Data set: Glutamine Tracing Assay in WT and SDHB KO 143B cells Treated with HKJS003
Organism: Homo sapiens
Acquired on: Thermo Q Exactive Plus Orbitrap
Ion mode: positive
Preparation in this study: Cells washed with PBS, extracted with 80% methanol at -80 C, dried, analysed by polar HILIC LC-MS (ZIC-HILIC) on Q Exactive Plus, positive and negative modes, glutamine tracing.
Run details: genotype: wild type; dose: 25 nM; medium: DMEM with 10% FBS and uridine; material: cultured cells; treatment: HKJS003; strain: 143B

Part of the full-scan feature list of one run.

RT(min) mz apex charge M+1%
7.26 175.108 6.3e5 1 9
7.26 188.035 4.4e5 - -
7.28 74.097 1.4e7 - -
7.28 144.102 4.5e5 1 7
7.31 104.107 3.2e6 - -
7.31 139.123 1.2e6 - -
7.31 86.097 8.1e5 - -
7.31 90.092 7.7e5 - -
7.38 269.040 3.9e5 - -
7.40 247.058 9.4e5 1 6
7.45 88.076 3.3e6 - -
7.50 212.095 1.1e7 - -
7.55 74.097 1.4e7 - -
7.55 713.067 3.8e5 1 11
7.60 214.091 5.1e5 1 13
7.62 139.123 1.2e6 - -
7.62 289.157 5.1e5 - -
7.67 205.069 6.6e5 - -
7.72 90.092 7.1e5 - -
7.74 75.100 7.3e5 - -
7.74 131.163 6.2e5 - -
7.74 260.172 4.0e5 1 10
7.74 247.140 3.9e5 - -
7.77 74.061 3.6e6 - -
7.79 164.030 1.9e6 1 5
7.79 263.074 4.7e5 1 9
7.79 406.132 3.9e5 1 17
7.81 142.048 4.2e5 - -
7.81 214.067 3.9e5 1 11
7.81 305.070 3.6e5 - -
7.84 120.066 2.8e7 1 5
7.84 102.055 5.9e6 1 5
7.84 234.077 5.9e6 1 7
7.84 250.051 1.1e6 1 11
7.84 213.099 9.2e5 - -
7.84 203.053 8.9e5 1 8
7.84 251.124 5.5e5 1 11
7.84 225.173 5.3e5 1 9
7.84 380.152 5.2e5 1 20
7.86 88.076 3.8e6 - -
7.86 72.081 9.5e5 - -
7.89 118.087 7.2e6 - -
7.89 113.108 2.1e6 - -
7.89 335.095 9.9e5 1 12
7.89 132.102 7.3e5 - -
7.91 146.165 1.9e6 - -
7.91 111.092 1.4e6 - -
7.91 133.080 1.2e6 - -
7.91 123.041 8.4e5 - -
7.91 157.080 4.6e5 - -
7.93 133.074 7.1e5 - -
7.96 221.019 7.4e5 - -
7.96 421.132 3.9e5 - -
7.98 280.092 3.4e7 1 8
7.98 296.066 5.5e6 1 9
7.98 491.180 9.4e5 1 18
7.98 86.061 4.4e5 - -
8.00 269.095 5.9e5 2 30
8.00 132.084 4.7e5 - -
8.03 537.195 1.6e7 1 20
8.03 133.080 5.8e6 1 10
8.03 526.198 4.3e6 2 45
8.03 336.087 1.2e6 1 8
8.03 665.746 4.3e5 2 44
8.03 258.133 4.1e5 - -
8.05 132.077 1.3e8 1 4
8.05 104.107 6.4e6 1 6
8.05 362.084 2.3e6 - -
8.05 133.074 1.8e6 - -
8.05 90.092 1.7e6 - -
8.05 654.749 1.5e6 2 57
8.05 111.092 1.5e6 - -
8.05 794.298 1.4e6 1 37
8.05 553.169 1.2e6 1 18
8.05 397.646 1.0e6 2 35
8.05 361.087 7.1e5 - -
8.05 283.110 6.5e5 - -
8.08 258.110 2.9e8 1 9
8.08 90.055 5.8e6 1 4
8.08 284.106 1.9e6 1 13
8.08 114.067 1.3e6 - -
8.08 184.073 1.2e6 1 10
8.08 153.084 1.1e6 - -
8.08 259.108 9.2e5 - -
8.08 262.103 8.7e5 2 25
8.08 125.000 5.0e5 - -
8.10 515.213 1.4e7 1 19
8.10 91.053 1.6e6 - -
8.10 389.179 1.1e6 1 14
8.10 132.081 6.0e5 - -
8.10 446.159 4.5e5 - -
8.10 230.186 3.9e5 - -
8.10 684.192 3.7e5 - -
8.12 74.097 1.9e7 - -
8.12 72.081 1.0e6 - -
8.15 107.079 3.1e6 - -
8.15 129.066 1.6e6 - -
8.15 88.052 1.3e6 - -
8.17 118.087 6.8e6 - -
8.17 88.076 3.6e6 - -
8.19 135.067 2.2e6 - -
8.19 405.209 7.7e5 1 28
8.22 89.055 7.1e7 - -
8.22 126.022 7.3e6 1 3
8.22 136.058 2.1e6 - -
8.22 154.069 6.6e5 - -
8.22 154.107 6.4e5 - -
8.22 136.050 5.8e5 - -
8.24 147.077 1.1e7 1 5
8.24 84.045 2.7e6 1 5
8.24 170.058 2.3e6 - -
8.24 107.066 1.8e6 - -
8.24 176.087 1.3e6 - -
8.24 82.052 4.4e5 - -
8.27 154.087 4.3e8 1 0
8.27 136.064 3.7e8 1 0
8.27 89.055 9.3e7 - -
8.27 177.090 2.5e7 1 2
8.27 153.084 1.8e7 - -
8.27 135.061 1.6e7 - -
8.27 130.050 1.1e7 1 6
8.27 153.090 5.9e6 1 20
8.27 664.116 4.3e6 - -
8.27 88.052 3.3e6 - -
8.27 307.167 7.5e5 - -
8.27 171.077 6.9e5 - -
8.27 167.049 5.0e5 - -
8.27 106.075 4.1e5 - -
8.29 107.079 8.0e6 - -
8.29 134.057 1.4e6 - -
8.29 152.081 1.4e6 - -
8.29 110.027 9.6e5 - -
8.29 118.053 3.6e5 - -
8.31 136.059 2.2e6 1 7
8.31 72.081 1.2e6 - -
8.31 83.060 7.4e5 - -
8.31 154.102 6.3e5 - -
8.31 89.058 5.7e5 - -
8.31 154.113 5.2e5 - -
8.31 148.074 4.7e5 - -
8.31 154.025 4.5e5 - -
8.31 180.103 4.3e5 - -
8.31 129.139 4.3e5 - -
8.34 665.119 1.2e6 - -
8.34 123.056 1.2e6 - -
8.34 136.056 9.0e5 - -
8.34 154.098 7.6e5 - -
8.34 136.072 6.5e5 - -
8.34 136.042 5.0e5 - -
8.34 136.051 3.6e5 - -
8.36 146.092 1.5e6 - -
8.38 89.055 8.6e7 - -
8.38 110.072 2.0e6 - -
8.38 158.046 8.0e5 - -
8.38 175.066 4.2e5 - -
8.41 176.069 8.1e6 - -
8.41 139.123 1.7e6 - -
8.41 158.059 1.3e6 - -
8.41 192.043 8.7e5 - -
8.41 329.137 4.5e5 - -
8.43 234.077 1.2e6 - -
8.43 198.051 8.7e5 - -
8.43 195.088 7.0e5 - -
8.43 190.071 6.4e5 - -
8.43 250.051 5.2e5 - -
8.43 196.085 5.1e5 - -
8.43 365.105 3.8e5 - -
8.48 88.076 4.0e6 - -
8.50 75.101 8.1e5 - -
8.53 130.159 8.9e6 - -
8.53 90.055 3.6e6 - -
8.53 83.061 6.5e5 - -
8.55 118.087 7.4e6 - -
8.55 113.108 2.5e6 - -
8.55 148.061 1.9e6 - -
8.55 111.092 1.6e6 - -
8.55 88.058 1.4e6 - -
8.55 75.100 1.0e6 - -
8.55 115.123 8.4e5 - -
8.57 88.076 4.3e6 - -
8.57 361.183 8.1e5 1 15
8.57 133.060 6.8e5 - -
8.57 144.982 5.1e5 - -
8.57 153.071 5.0e5 - -
8.60 104.071 1.3e6 1 5
8.60 227.114 8.0e5 1 10
8.60 83.061 6.3e5 - -
8.62 308.091 2.7e7 1 7
8.62 313.108 1.5e7 - -
8.62 156.077 1.2e7 1 7
8.62 314.105 1.0e7 1 2
8.62 88.058 6.9e6 - -
8.62 330.073 5.3e6 1 7
8.62 309.088 4.6e6 - -
8.62 335.090 3.2e6 - -
8.62 110.072 3.1e6 - -
8.62 311.102 2.3e6 1 23
8.62 84.045 2.0e6 - -
8.62 336.087 1.9e6 - -
8.62 312.098 1.5e6 - -
8.62 85.042 1.4e6 - -
8.62 346.047 1.1e6 - -
8.62 179.049 1.0e6 1 10
8.62 315.102 9.2e5 - -
8.62 132.057 5.2e5 - -
8.62 333.084 4.6e5 1 26
8.64 331.069 7.8e5 1 32
8.64 86.045 4.8e5 - -
8.64 86.061 3.7e5 - -
8.67 86.052 2.7e6 - -
8.67 106.050 1.1e6 - -
8.67 351.064 7.4e5 - -
8.67 213.099 7.1e5 - -
8.69 130.050 7.4e6 1 13
8.69 106.069 4.6e6 - -
8.69 133.060 4.2e6 - -
8.69 110.072 3.0e6 - -
8.69 87.049 2.4e6 - -
8.69 85.048 8.3e5 - -
8.69 171.077 5.5e5 1 20
8.69 136.051 4.6e5 - -
8.69 174.087 3.5e5 - -
8.72 153.077 7.5e7 1 1
8.72 154.074 6.4e7 - -
8.72 135.067 2.3e7 - -
8.72 148.061 2.2e7 1 16
8.72 149.058 1.8e7 1 15
8.72 151.071 1.3e7 - -
8.72 152.068 1.1e7 - -
8.72 131.047 5.5e6 1 13
8.72 107.066 4.1e6 - -
8.72 84.045 4.1e6 - -
8.72 152.074 3.6e6 - -
8.72 134.057 3.4e6 - -
8.72 85.042 3.1e6 - -
8.72 216.063 3.0e6 1 6
8.72 176.093 1.8e6 - -
8.72 102.055 1.3e6 - -
8.72 134.063 1.2e6 - -
8.72 238.045 9.0e5 - -
8.72 104.062 8.9e5 - -
8.72 132.102 6.4e5 - -
8.72 105.059 6.3e5 - -
8.72 87.055 6.2e5 - -
8.72 89.042 5.0e5 - -
8.72 172.074 4.4e5 - -
8.74 399.145 6.1e6 1 10
8.74 72.081 1.1e6 1 8
8.74 103.052 1.0e6 - -
8.74 402.135 6.5e5 - -
8.74 118.061 4.2e5 - -
8.74 513.140 4.1e5 - -
8.76 159.077 9.7e5 - -
8.76 400.142 6.4e5 - -
8.76 246.156 5.3e5 - -
8.76 96.081 4.8e5 - -
8.76 421.111 3.7e5 - -
8.79 118.087 6.8e6 - -
8.79 262.051 5.3e6 1 3
8.79 86.097 1.4e6 - -
8.79 222.029 1.2e6 - -
8.79 176.103 1.1e6 - -
8.81 74.097 1.9e7 - -
8.81 206.055 6.1e6 1 5
8.81 184.065 2.2e6 - -
8.81 395.161 9.8e5 1 17
8.81 184.084 8.6e5 - -
8.81 104.107 7.2e5 - -
8.81 184.058 4.9e5 - -
8.83 378.124 4.5e5 2 61
8.86 184.073 3.1e8 1 5
8.86 367.139 7.6e7 1 11
8.86 427.106 3.1e6 1 15
8.86 125.000 1.4e6 - -
8.86 185.071 1.0e6 - -
8.86 162.076 8.5e5 - -
8.86 114.092 6.4e5 - -
8.86 582.211 5.7e5 1 33
8.86 98.985 5.0e5 - -
8.86 166.026 3.7e5 - -
8.86 405.096 3.6e5 - -
8.88 74.097 1.9e7 - -
8.88 389.121 2.8e6 1 13
8.88 139.123 1.8e6 - -
8.88 111.092 1.5e6 - -
8.90 550.206 3.3e6 1 18
8.90 136.064 3.2e6 - -
8.90 572.188 7.3e5 1 27
8.90 184.092 5.2e5 - -
8.90 184.060 4.6e5 - -
8.90 578.227 3.8e5 - -
8.90 184.041 3.5e5 - -
8.93 104.107 1.2e6 1 8
9.00 111.092 1.4e6 - -
9.05 74.097 1.9e7 - -
9.07 118.087 6.4e6 - -
9.07 83.061 6.2e5 - -
9.10 74.097 1.8e7 - -
9.10 138.055 7.4e5 1 14
9.10 395.109 4.6e5 - -
9.12 212.043 5.9e6 1 4
9.12 88.076 4.0e6 - -
9.12 113.108 2.4e6 - -
9.14 608.089 3.1e6 - -
9.14 609.087 2.1e6 1 25
9.14 139.123 1.7e6 - -
9.14 138.055 1.1e6 1 9
9.14 405.009 6.1e5 1 13
9.14 139.052 6.0e5 1 10
9.14 653.147 3.8e5 1 60
9.17 204.087 2.4e6 1 7
9.17 158.154 1.6e6 - -
9.17 205.084 1.1e6 1 9
9.17 100.113 7.2e5 - -
9.17 187.073 5.9e5 1 10
9.17 422.036 4.6e5 - -
9.17 144.066 3.9e5 - -
9.22 114.067 7.9e5 - -
9.22 96.081 4.6e5 - -
9.24 89.055 5.6e5 - -
9.24 630.072 4.3e5 - -
9.31 74.097 1.9e7 - -
9.31 90.092 8.4e5 - -
9.31 115.123 8.2e5 - -
9.34 72.081 1.0e6 - -
9.34 114.092 6.3e5 - -
9.34 399.145 4.0e5 1 17
9.36 74.097 1.8e7 - -
9.36 156.077 2.9e6 - -
9.36 110.072 8.2e5 - -
9.38 277.140 3.4e6 1 14
9.38 282.156 1.3e6 1 7
9.38 299.122 8.1e5 1 12
9.41 262.151 4.7e5 1 10
9.43 90.092 7.8e5 - -
9.43 234.077 4.6e5 1 10
9.46 139.123 1.7e6 - -
9.46 232.141 8.4e5 1 10
9.48 146.165 1.7e6 - -
9.48 96.081 4.2e5 - -
9.53 90.092 8.5e5 - -
9.55 156.077 2.6e6 - -
9.60 118.087 6.4e6 - -
9.60 335.074 7.2e5 1 10
9.60 290.146 5.1e5 - -
9.63 245.057 1.1e6 1 8
9.65 223.075 7.5e6 1 8
9.65 114.092 6.8e5 - -
9.65 278.995 5.9e5 - -
9.65 224.072 3.5e5 - -
9.65 134.027 3.5e5 - -
9.67 74.097 1.7e7 - -
9.67 158.154 1.6e6 - -
9.67 320.021 6.6e5 - -
9.67 88.022 4.6e5 - -
9.67 96.081 4.4e5 - -
9.70 100.113 6.6e5 - -
9.79 74.097 1.8e7 - -
9.82 96.081 4.0e5 - -
9.84 72.081 9.0e5 - -
9.87 74.097 1.7e7 - -
9.89 115.123 7.2e5 - -
9.91 104.107 8.0e6 - -
9.94 508.004 1.4e6 1 16
9.99 139.123 1.6e6 - -
9.99 405.010 1.5e6 1 10
9.99 584.089 8.3e5 1 20
9.99 131.163 7.3e5 - -
9.99 589.045 3.6e5 1 18
10.01 422.036 6.1e5 1 11
10.01 96.081 4.8e5 - -
10.04 113.108 2.3e6 - -
10.08 104.107 9.8e6 1 6
10.11 90.092 8.6e5 - -
10.11 72.081 8.6e5 - -
10.11 114.092 6.4e5 - -
10.13 115.123 7.1e5 - -
10.16 74.097 1.7e7 - -
10.16 113.108 2.3e6 - -
10.20 127.039 4.4e5 1 8
10.23 283.019 8.0e5 1 6
10.23 306.095 3.6e5 1 10
10.23 225.016 3.5e5 - -
10.25 90.092 9.2e5 - -
10.25 131.163 7.3e5 - -
10.25 305.098 3.7e5 - -
10.33 265.112 1.8e6 1 12
10.33 155.129 3.9e5 - -
10.37 100.113 6.7e5 - -
10.37 122.072 5.7e5 1 8
10.40 113.108 2.1e6 - -
10.42 74.097 1.7e7 - -
10.42 72.081 8.7e5 - -
10.42 114.092 6.1e5 - -
10.45 397.165 6.3e5 1 19
10.45 114.067 4.7e5 - -
10.45 142.948 4.5e5 - -
10.54 203.151 9.8e5 1 11
10.54 146.165 3.9e5 - -
10.57 242.642 6.0e5 2 24
